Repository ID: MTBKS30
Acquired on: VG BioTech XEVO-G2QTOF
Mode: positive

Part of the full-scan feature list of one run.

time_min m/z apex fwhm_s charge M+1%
0.11 97.967 1.4e2 2 - -
0.25 141.961 6.0e1 4 - -
0.36 97.968 8.4e1 5 - -
0.36 141.956 8.6e1 3 - -
0.66 97.970 6.3e1 7 - -
1.42 198.156 5.4e1 3 - -
1.44 198.145 6.2e1 5 - -
1.74 203.192 2.7e1 3 - -
1.77 142.125 7.4e1 5 - -
2.17 163.038 1.0e3 4 - -
2.18 135.044 7.3e1 6 - -
2.23 355.107 7.2e1 5 - -
2.51 147.043 2.7e2 3 - -
2.51 89.107 8.8e1 3 - -
2.74 139.039 1.8e2 4 - -
2.76 447.116 4.8e2 6 1 38
2.77 129.054 6.5e1 8 - -
2.90 124.076 2.6e2 3 - -
2.90 83.052 5.5e1 3 - -
2.91 142.087 3.2e2 3 - -
2.91 125.054 7.5e1 3 - -
3.07 117.032 4.8e2 5 - -
3.08 163.039 1.3e4 6 1 11
3.08 355.102 6.0e2 5 1 22
3.09 145.028 1.3e3 6 1 15
3.09 135.044 8.5e2 5 - -
3.09 89.039 1.7e2 6 - -
3.09 356.112 1.2e2 5 - -
3.20 135.041 9.4e1 4 - -
3.35 145.028 3.6e2 3 - -
3.35 117.032 2.0e2 5 - -
3.41 163.039 2.0e3 2 - -
3.41 146.031 8.1e1 5 - -
3.85 648.211 4.9e3 5 - -
3.85 630.201 2.3e3 5 - -
3.85 491.174 8.7e2 5 - -
3.91 649.215 4.8e3 6 1 42
3.91 631.208 1.7e3 8 1 62
3.91 510.177 6.4e2 6 - -
3.91 122.027 1.5e2 6 - -
